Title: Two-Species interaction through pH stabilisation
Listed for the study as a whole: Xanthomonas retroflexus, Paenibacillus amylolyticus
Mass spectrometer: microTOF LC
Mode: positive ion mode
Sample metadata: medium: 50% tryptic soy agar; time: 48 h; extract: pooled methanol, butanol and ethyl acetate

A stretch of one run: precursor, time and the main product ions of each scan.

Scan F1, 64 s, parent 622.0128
strong (>30%): 477.9888 540.0071
medium (5-30%): 289.9469 331.9530 393.9712 413.9766 415.9738 455.9884 475.9956 558.0178

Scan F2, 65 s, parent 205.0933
strong (>30%): 115.0550 117.0597 118.0658 143.0728 146.0603
medium (5-30%): 130.0661 132.0803 142.0659 144.0802 170.0604

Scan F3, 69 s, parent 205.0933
strong (>30%): 115.0546 118.0656 143.0733 144.0793 146.0604
medium (5-30%): 117.0599 130.0646 132.0803 142.0654 170.0596

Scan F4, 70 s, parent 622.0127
strong (>30%): 393.9706 477.9896 540.0093 558.0161
medium (5-30%): 309.9496 331.9555 413.9787 415.9758 455.9916 475.9958

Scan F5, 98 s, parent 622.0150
strong (>30%): 393.9702 477.9907 540.0069
medium (5-30%): 289.9477 291.9408 331.9534 413.9742 455.9889 475.9924 558.0130

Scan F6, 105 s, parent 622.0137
strong (>30%): 455.9872 477.9894 540.0058 558.0121
medium (5-30%): 290.9304 393.9709 413.9753 415.9718 475.9958 541.0081

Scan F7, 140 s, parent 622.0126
strong (>30%): 393.9703 477.9894 540.0064 558.0198
medium (5-30%): 269.9394 331.9576 413.9755 415.9716 455.9861 475.9965

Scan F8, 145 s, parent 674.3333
strong (>30%): 244.1310
medium (5-30%): 155.0816 171.0804 227.1049 233.1310 245.1307 260.1311 261.1269 407.1968 504.2456

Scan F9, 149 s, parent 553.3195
strong (>30%): 244.1310
medium (5-30%): 147.0779 155.0831 171.0769 183.1497 211.1468 215.1403 227.1034 245.1340 385.2123

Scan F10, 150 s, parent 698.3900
strong (>30%): 183.1509 211.1457 217.1202 312.1946 318.1666
medium (5-30%): 268.1662 294.1838 313.1971 383.2304 528.3032

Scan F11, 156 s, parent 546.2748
strong (>30%): 233.1311 261.1246
medium (5-30%): 116.0727 136.0777 143.1160 234.1338 262.1301 268.1640 279.1352 376.1874

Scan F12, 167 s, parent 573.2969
strong (>30%): 127.0866 155.0843 169.1110 197.1048 217.1356 245.1316 413.2326 476.2603 556.2903
medium (5-30%): 459.2358

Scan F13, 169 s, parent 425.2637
strong (>30%): 169.1347 183.1504 197.1305 211.1459
medium (5-30%): 116.0710 170.1362 212.1487 215.1401 310.2126 312.1940

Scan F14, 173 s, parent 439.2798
strong (>30%): 229.1562 326.2094
medium (5-30%): 183.1500 211.1459 230.1598 327.2126
weak (<5%): 98.0589 126.0550 184.1518 195.1151

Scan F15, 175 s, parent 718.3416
strong (>30%): 244.1301 341.1838
medium (5-30%): 171.0779 203.1244 231.1169 245.1295 286.1382 302.1620 342.1855 488.2556

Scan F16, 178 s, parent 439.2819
strong (>30%): 229.1565 326.2093
medium (5-30%): 183.1501 211.1458 230.1596 327.2112
weak (<5%): 98.0589 126.0549 184.1521 195.1136

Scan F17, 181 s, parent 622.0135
strong (>30%): 477.9897 540.0074 558.0170
medium (5-30%): 289.9459 331.9512 393.9691 413.9737 415.9766 455.9887 475.9964

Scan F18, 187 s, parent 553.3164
strong (>30%): 229.1562 326.2093
medium (5-30%): 183.1201 200.1414 201.1393 228.1341 230.1588 247.1123 263.1418 327.2122

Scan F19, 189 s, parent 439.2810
strong (>30%): 183.1497 211.1452 229.1558
medium (5-30%): 116.0715 184.1525 212.1476 230.1587 324.2303 326.2097
weak (<5%): 327.2104

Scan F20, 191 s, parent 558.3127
strong (>30%): 263.1413 360.1947
medium (5-30%): 247.1120 264.1454 361.1965
weak (<5%): 126.0570 171.1485 195.1114 199.1408 211.1449

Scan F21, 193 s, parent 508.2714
strong (>30%): 136.0775 183.1503 217.1355 229.1558 244.1671 252.1364 337.2262 365.2193
medium (5-30%): 155.0819 390.1832

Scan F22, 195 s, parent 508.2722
strong (>30%): 136.0762 155.0821 183.1495 217.1343 244.1677 337.2260 365.2198
medium (5-30%): 120.0804 233.1304 252.1351

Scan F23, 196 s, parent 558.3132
strong (>30%): 263.1416 360.1941
medium (5-30%): 264.1436 361.1957
weak (<5%): 171.1506 195.1133 199.1436

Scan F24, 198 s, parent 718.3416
strong (>30%): 244.1323 341.1859
medium (5-30%): 203.1243 217.1369 231.1189 245.1342 342.1882 488.2545
weak (<5%): 147.0799 324.1583

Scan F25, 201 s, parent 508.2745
strong (>30%): 136.0756 155.0815 183.1498 217.1349 244.1667 252.1337 337.2252 365.2203
medium (5-30%): 233.1303 261.1250

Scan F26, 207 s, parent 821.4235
strong (>30%): 169.1341 215.1405 272.1620 338.1367 409.2103 437.2042
medium (5-30%): 197.1297 385.2447 410.2148 438.2100

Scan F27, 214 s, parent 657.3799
strong (>30%): 263.1413 360.1935
medium (5-30%): 171.1506 199.1444 264.1448 361.1957
weak (<5%): 126.0545 195.1114 197.1305 296.2003

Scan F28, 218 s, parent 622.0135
strong (>30%): 393.9720 477.9904 540.0070
medium (5-30%): 171.0761 331.9561 351.9637 413.9781 455.9901 475.9941 558.0167

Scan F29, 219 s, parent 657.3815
strong (>30%): 263.1407 360.1929
medium (5-30%): 171.1501 199.1448 264.1447 361.1965
weak (<5%): 197.1299 296.1981 298.2104 362.2016

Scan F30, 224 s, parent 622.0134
strong (>30%): 477.9894 540.0073 558.0190
medium (5-30%): 331.9541 351.9620 393.9737 413.9792 415.9713 455.9929 475.9932

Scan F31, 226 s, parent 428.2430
strong (>30%): 171.1136 197.1290 199.1097 263.1409 296.1987 298.1771 397.2458
medium (5-30%): 169.1351 280.1667 369.2509

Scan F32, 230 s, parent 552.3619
strong (>30%): 211.1456 229.1564
medium (5-30%): 183.1504 212.1484 230.1595 324.2291
weak (<5%): 184.1548 306.2212 342.2411 421.2826

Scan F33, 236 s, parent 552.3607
strong (>30%): 211.1453 229.1557
medium (5-30%): 183.1493 230.1597 324.2275
weak (<5%): 184.1532 255.1701 306.2224 342.2404 421.2856

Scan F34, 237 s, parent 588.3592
strong (>30%): 183.1496 211.1453 217.1341 245.1305 358.2144
medium (5-30%): 120.0817 231.1717 246.1338 324.2307 441.3081

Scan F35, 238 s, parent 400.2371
strong (>30%): 197.1039 214.1319
medium (5-30%): 120.0809 155.0844 157.1090 169.1092 186.1373 217.1362 294.1590 311.1838

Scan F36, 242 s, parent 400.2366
strong (>30%): 169.1099 197.1052 214.1316 249.1042 311.1859
medium (5-30%): 112.0858 142.0969 155.0820 157.1075 274.1578

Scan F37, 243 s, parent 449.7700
strong (>30%): 197.1035 214.1323 413.2310 430.2569
medium (5-30%): 112.0860 169.1096 183.1493 217.1357 311.1823 431.2601

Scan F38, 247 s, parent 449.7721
strong (>30%): 430.2576
medium (5-30%): 112.0859 155.0829 169.1098 197.1048 214.1306 311.1837 413.2297 431.2608 441.2260

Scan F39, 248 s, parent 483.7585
strong (>30%): 169.1341 197.1277 263.1405 296.1986 360.1936 395.2637
medium (5-30%): 264.1452 310.1414 381.2144 409.2071

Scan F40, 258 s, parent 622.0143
strong (>30%): 475.9940 477.9903 540.0068 558.0202
medium (5-30%): 289.9457 331.9582 393.9727 413.9766 455.9919 541.0104

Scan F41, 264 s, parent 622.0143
strong (>30%): 393.9722 475.9930 477.9880 540.0074 558.0190
medium (5-30%): 287.9499 331.9527 413.9777 415.9733 541.0053

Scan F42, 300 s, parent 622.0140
strong (>30%): 393.9715 475.9938 477.9889 540.0066 558.0217
medium (5-30%): 331.9567 413.9748 415.9703 455.9876 541.0108

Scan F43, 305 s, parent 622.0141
strong (>30%): 393.9727 477.9897 540.0071 558.0169
medium (5-30%): 189.0872 331.9548 351.9637 413.9797 455.9848 475.9930

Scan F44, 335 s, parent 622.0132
strong (>30%): 393.9694 477.9902 540.0057 558.0159
medium (5-30%): 331.9537 351.9604 413.9759 455.9893 475.9940 541.0118

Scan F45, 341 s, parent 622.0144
strong (>30%): 475.9943 477.9866 540.0054 558.0146
medium (5-30%): 331.9555 393.9741 413.9775 415.9748 455.9876 541.0104

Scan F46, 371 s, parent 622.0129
strong (>30%): 477.9885 540.0075
medium (5-30%): 289.9489 331.9579 393.9656 413.9727 455.9866 475.9960 541.0149 558.0214

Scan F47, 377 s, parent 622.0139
strong (>30%): 393.9714 477.9855 540.0078 558.0153
medium (5-30%): 287.9490 331.9584 413.9761 415.9756 455.9879 475.9941

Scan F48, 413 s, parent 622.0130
strong (>30%): 393.9716 477.9881 540.0070
medium (5-30%): 287.9495 289.9446 331.9595 413.9813 455.9868 475.9965 558.0145

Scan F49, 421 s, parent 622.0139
strong (>30%): 477.9880 540.0062 558.0195
medium (5-30%): 289.9433 331.9541 351.9591 393.9718 413.9774 455.9890 475.9958

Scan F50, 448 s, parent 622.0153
strong (>30%): 331.9596 393.9711 475.9946 477.9881 540.0075 558.0137
medium (5-30%): 290.9287 351.9608 455.9879 457.9848

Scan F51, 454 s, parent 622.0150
strong (>30%): 393.9712 475.9995 477.9888 540.0064 558.0102
medium (5-30%): 274.9311 331.9592 351.9598 413.9767 455.9879

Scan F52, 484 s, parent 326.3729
strong (>30%): 186.2219
medium (5-30%): 187.2282

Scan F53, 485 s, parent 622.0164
strong (>30%): 477.9873 540.0084 558.0218
medium (5-30%): 331.9556 351.9603 393.9787 413.9747 415.9731 455.9927 475.9963

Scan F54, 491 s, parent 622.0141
strong (>30%): 619.4407 620.4445
medium (5-30%): 393.9758 475.9970 477.9879 540.0097 558.0225
weak (<5%): 289.9516 331.9551 351.9634

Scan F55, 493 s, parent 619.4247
strong (>30%): 393.9734 477.9895 540.0052 558.0157
medium (5-30%): 269.9382 329.9641 331.9532 413.9755 455.9893 475.9927

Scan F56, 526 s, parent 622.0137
strong (>30%): 477.9867 540.0035 558.0184
medium (5-30%): 291.9306 331.9544 393.9692 413.9757 415.9695 455.9904 475.9960

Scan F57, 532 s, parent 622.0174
strong (>30%): 393.9717 477.9871 540.0045
medium (5-30%): 289.9444 331.9572 351.9600 413.9816 455.9874 475.9923 558.0211

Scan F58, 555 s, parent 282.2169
strong (>30%): 134.0978
medium (5-30%): 106.0649 135.1007 210.1291 211.1364 212.1395
weak (<5%): 119.0729 169.0905 170.0960 224.1443

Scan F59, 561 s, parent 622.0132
strong (>30%): 477.9867 540.0060 558.0204
medium (5-30%): 329.9612 331.9563 393.9715 413.9763 415.9768 455.9875 475.9975

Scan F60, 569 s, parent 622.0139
strong (>30%): 331.9572 393.9730 475.9939 477.9899 540.0059 558.0173
medium (5-30%): 287.9495 289.9451 413.9734 455.9858
